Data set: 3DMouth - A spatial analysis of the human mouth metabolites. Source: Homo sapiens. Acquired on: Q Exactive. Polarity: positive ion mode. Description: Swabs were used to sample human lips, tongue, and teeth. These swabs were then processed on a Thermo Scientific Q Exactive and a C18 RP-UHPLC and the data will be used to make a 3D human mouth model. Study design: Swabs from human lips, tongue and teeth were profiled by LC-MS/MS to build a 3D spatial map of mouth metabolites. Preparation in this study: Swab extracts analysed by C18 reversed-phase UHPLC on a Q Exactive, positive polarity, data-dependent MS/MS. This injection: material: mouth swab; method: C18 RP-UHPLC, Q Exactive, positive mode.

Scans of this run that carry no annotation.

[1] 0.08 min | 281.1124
89.061:390 107.072:305 133.087:74 141.055:47 147.057:43 167.010:41 175.051:126 193.063:56 193.100:315 219.076:999 220.082:82 237.087:311 239.783:49 266.270:42

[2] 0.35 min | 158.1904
84.960:39 90.948:24 97.008:145 106.992:125 113.071:23 113.964:115 114.092:115 116.967:24 125.003:336 128.951:29 130.982:35 131.974:73 144.997:27 158.190:999

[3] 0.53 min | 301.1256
102.093:56 202.110:54 206.175:27 301.125:999

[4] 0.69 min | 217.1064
83.050:109 89.060:72 95.050:48 101.060:87 111.044:411 127.075:44 129.055:169 155.070:786 156.074:77 173.081:561 174.084:57 194.943:120 199.096:73 217.106:999

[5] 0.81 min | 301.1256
78.905:27 84.961:38 102.092:275 123.118:105 155.072:45 202.110:109 288.174:35 301.125:999

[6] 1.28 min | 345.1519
111.044:30 124.895:35 140.070:33 155.071:108 173.082:69 198.118:26 322.870:31 345.152:999

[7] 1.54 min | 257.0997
87.045:58 98.091:35 111.045:49 140.068:999 155.072:187 166.111:35 179.825:37 208.997:38 215.096:52 218.934:42 234.954:137 257.104:751

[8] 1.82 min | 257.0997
84.961:57 87.045:67 89.061:45 94.905:46 103.009:43 115.119:40 140.070:999 155.072:164 161.932:39 215.095:64 234.956:228 240.931:45

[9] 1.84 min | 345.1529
123.085:34 123.093:145 151.088:75 155.072:40 173.083:48 207.240:25 280.309:35 345.152:999

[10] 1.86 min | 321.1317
83.050:14 89.061:21 111.044:147 126.839:14 129.056:28 155.070:226 173.083:289 199.050:29 199.099:26 217.107:521 246.251:14 261.136:30 321.132:999

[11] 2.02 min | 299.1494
89.061:27 95.087:19 106.067:72 108.070:44 123.092:999 124.097:79 130.161:19 133.078:14 133.087:21 149.073:49 151.087:362 152.092:13 241.112:14 253.168:13

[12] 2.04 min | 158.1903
88.969:139 90.948:179 97.008:436 106.992:369 107.951:141 113.964:107 114.972:158 125.003:999 125.961:234 128.951:756 135.945:406 146.961:612 153.956:378 158.190:964

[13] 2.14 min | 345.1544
103.881:33 123.093:496 124.096:38 151.089:155 152.091:34 155.072:168 299.156:171 300.158:48 345.152:999

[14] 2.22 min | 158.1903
88.969:87 90.948:136 97.008:303 106.992:219 107.951:95 113.964:65 114.972:118 125.003:677 125.961:155 128.951:557 135.945:267 146.961:410 153.956:235 158.190:999

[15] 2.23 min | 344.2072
123.092:999 123.118:26 124.096:39 143.096:115 151.089:528 152.092:56 155.071:42 173.083:41 232.930:40 243.149:49 250.940:42 299.120:40 299.155:337 327.152:27

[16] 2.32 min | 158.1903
88.969:60 90.948:96 97.008:246 106.992:207 107.951:65 113.964:69 114.972:78 125.003:571 125.961:121 128.951:414 135.945:207 146.961:305 153.956:186 158.190:999

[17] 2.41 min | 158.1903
88.969:61 90.948:88 97.008:195 106.992:165 107.951:54 113.964:47 114.972:73 125.003:461 125.961:98 128.951:345 135.945:176 146.961:287 153.956:155 158.190:999

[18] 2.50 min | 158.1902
88.969:44 90.948:64 97.008:158 106.992:124 107.951:49 114.972:50 124.046:97 125.003:372 125.961:77 128.951:274 135.945:147 146.961:220 153.956:127 158.190:999

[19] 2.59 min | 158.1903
88.969:35 90.948:47 97.008:127 106.992:111 107.951:36 113.964:36 114.972:42 125.003:296 125.963:56 128.951:205 135.945:116 146.961:172 153.956:94 158.190:999

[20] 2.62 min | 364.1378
87.045:82 149.023:353 155.072:56 173.069:56 188.081:46 243.978:40 307.862:33 319.123:134 347.117:60 364.138:999

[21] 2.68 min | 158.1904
88.969:30 90.948:46 97.008:95 106.992:81 107.951:31 113.964:30 114.972:32 125.003:222 125.961:49 128.951:157 135.945:86 146.961:126 153.956:71 158.190:999

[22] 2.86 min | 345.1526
123.043:113 123.093:330 137.059:65 151.088:230 155.072:198 156.022:49 173.083:50 197.039:98 232.930:60 294.874:57 333.197:55 345.152:999

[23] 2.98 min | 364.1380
87.045:28 149.025:377 155.072:39 188.081:35 189.066:104 321.136:32 347.118:106 348.118:33 364.138:999

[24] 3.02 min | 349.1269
173.071:151 174.075:16 199.048:22 349.127:999

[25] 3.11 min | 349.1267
173.068:160 174.072:16 199.048:15 349.127:999

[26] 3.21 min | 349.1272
173.068:151 174.075:14 199.050:11 349.127:999

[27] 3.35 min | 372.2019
79.999:28 86.061:28 89.060:34 101.061:31 106.066:28 108.939:28 140.070:133 151.086:999 152.091:138 265.023:45 283.032:43 327.152:149 333.067:44

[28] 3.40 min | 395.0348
140.827:26 178.078:28 202.108:26 317.750:29 345.889:28 349.033:44 352.019:36 367.038:560 368.045:62 370.032:125 372.127:28 385.048:999 386.051:193

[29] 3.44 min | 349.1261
77.441:20 90.978:48 95.850:19 161.669:25 173.068:166 259.593:23 349.127:999

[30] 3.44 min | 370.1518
89.061:29 101.061:29 106.066:38 123.093:38 133.077:27 140.070:90 149.073:808 150.077:87 151.087:999 152.092:110 177.069:92 194.095:130 325.135:35 327.150:102

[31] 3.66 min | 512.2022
93.956:32 140.070:46 214.063:46 245.004:43 321.138:200 336.149:168 347.117:242 348.117:46 362.128:228 512.201:999

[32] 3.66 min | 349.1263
90.978:139 113.976:33 155.071:113 173.071:165 173.084:57 217.109:72 317.265:36 349.126:999

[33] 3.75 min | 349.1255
81.071:40 90.978:110 93.911:28 114.092:66 155.072:69 158.095:29 164.827:31 173.070:116 173.083:34 217.110:55 349.127:999

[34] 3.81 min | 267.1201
95.087:758 107.086:870 109.067:705 109.102:745 119.088:671 123.081:821 125.061:631 133.102:792 136.064:666 149.135:681 171.141:916 199.134:999 220.909:991 221.153:872

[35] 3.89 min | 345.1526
123.082:38 123.093:48 151.087:60 155.072:83 173.083:72 181.124:134 208.135:56 226.147:144 232.930:73 246.768:36 250.942:46 269.161:41 288.197:40 345.152:999

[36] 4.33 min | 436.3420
113.091:26 140.070:100 149.023:437 149.050:25 150.029:27 167.036:101 200.237:999 201.241:171

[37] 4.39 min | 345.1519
80.949:30 95.086:31 151.088:37 155.072:160 173.082:65 200.827:32 217.108:47 222.947:38 232.931:68 250.941:52 345.152:999

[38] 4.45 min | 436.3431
90.938:47 92.996:46 140.069:104 149.025:746 155.072:100 156.075:57 167.036:90 199.210:46 200.240:999 201.242:103 362.337:47

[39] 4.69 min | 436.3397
88.983:49 113.061:98 140.071:69 149.023:999 150.029:56 155.072:108 167.036:82 200.237:866 201.243:121 345.143:62

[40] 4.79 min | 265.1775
81.071:29 84.961:27 87.045:20 95.087:41 101.062:18 105.071:26 109.102:25 121.102:31 123.118:22 183.886:19 265.177:999

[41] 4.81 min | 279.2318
81.070:999 85.102:511 93.070:272 95.086:873 107.086:228 109.101:622 113.096:608 121.101:311 123.117:296 133.101:323 135.117:262 149.023:568 219.080:282 261.221:184

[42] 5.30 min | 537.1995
83.086:111 110.977:79 128.988:208 146.998:365 165.008:74 174.993:62 201.009:170 219.020:61 265.078:62 283.090:79 311.047:55 311.079:999 312.089:198 329.091:334

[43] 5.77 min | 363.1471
89.061:13 149.023:153 297.107:11 317.148:53 323.165:42 335.116:57 335.152:999 336.156:199 341.241:21 353.163:404 354.168:75 359.252:11

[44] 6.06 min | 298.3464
81.070:23 85.102:31 95.086:25 102.128:93 103.131:37 109.101:24 127.111:18 185.209:28 186.221:592 187.225:999 188.228:149 215.257:30

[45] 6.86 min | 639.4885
311.191:21 321.176:21 321.209:318 322.218:68 339.182:50 339.220:999 340.224:275 356.227:17 357.190:32 357.231:827 358.234:152 375.243:128 376.248:30 639.489:301

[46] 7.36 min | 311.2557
81.071:283 83.087:275 85.103:93 91.055:198 93.071:95 95.086:325 97.103:272 107.087:106 109.103:210 111.118:119 121.103:180 123.117:168 135.117:171 311.256:999

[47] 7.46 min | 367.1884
116.972:541 116.986:236 158.995:357 173.011:670 174.992:698 177.008:509 189.005:817 191.004:244 203.021:235 303.147:917 305.148:322 321.156:999 323.158:299 339.167:430

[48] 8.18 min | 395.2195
116.973:362 116.986:253 158.995:277 173.011:619 174.992:808 177.006:506 185.010:263 189.006:951 203.021:319 331.177:999 333.173:344 349.188:941 351.191:304 367.199:362

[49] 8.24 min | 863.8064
81.070:10 85.101:22 95.086:20 137.008:15 153.003:107 155.019:193 156.019:19 156.998:18 171.014:850 172.013:83 172.993:24 200.238:16 391.306:23 863.805:999

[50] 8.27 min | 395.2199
116.973:314 158.995:288 173.011:508 174.992:661 177.008:423 187.029:218 189.006:709 203.021:237 313.167:249 331.177:999 333.173:320 349.188:846 351.184:263 367.199:267

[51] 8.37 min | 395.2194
111.081:756 116.972:310 158.995:271 173.011:504 174.992:619 177.005:414 189.006:758 313.173:240 331.177:999 332.181:272 333.172:392 349.188:853 351.184:293 367.199:284

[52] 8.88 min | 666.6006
153.003:93 155.019:168 155.072:65 171.014:999 172.016:105 173.012:30 200.240:62 224.245:15 391.307:157 392.316:72 407.309:24 421.304:15 643.592:95 644.591:95

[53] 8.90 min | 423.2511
116.972:283 158.995:286 173.011:495 174.990:707 177.008:442 189.006:866 191.004:256 203.021:294 341.198:327 359.209:999 360.212:300 361.204:381 377.219:664 379.215:255

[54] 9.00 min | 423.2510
116.972:282 158.995:262 173.011:415 174.990:718 177.008:404 187.029:229 189.006:819 191.004:229 203.021:326 341.199:303 359.209:999 360.212:245 361.204:314 377.219:671

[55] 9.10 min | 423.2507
116.972:333 116.985:240 158.997:289 173.011:526 174.990:785 177.005:464 189.006:836 203.021:342 341.199:286 359.209:999 360.212:233 361.204:322 377.220:632 395.230:236

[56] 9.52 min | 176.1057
82.053:372 93.045:83 94.053:176 95.061:242 108.068:99 120.056:81 122.071:64 134.071:556 135.079:999 136.074:73 136.086:154 153.089:77 161.082:102 176.106:655

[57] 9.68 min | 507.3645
89.061:46 98.984:999 461.368:180

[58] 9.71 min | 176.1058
82.053:308 93.045:66 94.053:170 95.061:182 108.068:95 120.056:60 122.071:43 134.071:510 135.079:999 136.085:83 137.082:35 153.090:76 161.082:78 176.106:614

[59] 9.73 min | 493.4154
98.985:999 130.174:25 155.072:39 158.966:27 308.811:26 309.818:24 318.796:39 336.802:175 363.795:35 381.806:110 426.805:102 471.803:28 488.525:27 489.816:98

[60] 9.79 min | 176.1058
82.053:350 83.061:37 93.045:82 94.053:190 95.061:221 108.068:106 120.056:68 122.071:39 134.071:562 135.079:999 136.086:95 153.089:71 161.082:90 176.106:602

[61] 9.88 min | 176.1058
82.053:300 83.061:32 93.045:64 94.053:156 95.061:167 108.068:85 120.056:56 122.071:36 134.071:484 135.079:999 136.085:81 153.089:75 161.082:74 176.106:622

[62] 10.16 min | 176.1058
82.053:280 93.045:66 94.053:181 95.061:168 108.068:91 120.056:48 122.071:38 134.071:500 135.079:999 136.085:82 137.082:33 153.089:73 161.082:70 176.106:599

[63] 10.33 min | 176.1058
82.053:342 83.061:46 93.045:76 94.053:160 95.061:214 108.068:95 120.056:62 122.071:50 134.071:519 135.079:999 136.086:108 153.089:80 161.082:88 176.106:649

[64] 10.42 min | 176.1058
82.053:358 83.061:44 93.045:72 94.053:190 95.061:210 108.068:107 120.056:70 122.071:34 134.071:568 135.079:999 136.084:85 153.089:71 161.082:93 176.106:617

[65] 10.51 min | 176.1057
82.053:353 83.061:34 93.045:73 94.053:180 95.061:203 108.068:99 120.056:66 122.071:41 134.071:528 135.079:999 136.085:81 153.089:66 161.082:85 176.106:596

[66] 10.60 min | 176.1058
82.053:293 83.061:35 93.045:70 94.053:165 95.061:174 108.069:88 120.056:54 122.071:38 134.071:518 135.079:999 136.086:91 153.090:68 161.082:80 176.106:542

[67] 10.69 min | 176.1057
82.053:316 83.061:30 93.045:67 94.053:163 95.061:185 108.068:90 120.056:51 122.071:34 134.071:492 135.079:999 136.084:84 153.090:76 161.082:76 176.106:606

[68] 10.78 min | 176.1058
82.053:440 93.045:86 94.053:163 95.061:252 108.068:108 119.049:133 134.071:568 135.067:136 135.079:999 136.074:98 136.086:169 137.082:86 161.082:132 176.106:739

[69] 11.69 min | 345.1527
114.093:39 155.072:74 173.083:51 278.095:34 290.801:37 313.839:36 322.868:161 326.245:46 345.151:999

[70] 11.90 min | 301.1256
131.041:31 155.071:32 165.819:37 224.902:37 251.887:114 254.851:36 301.125:999
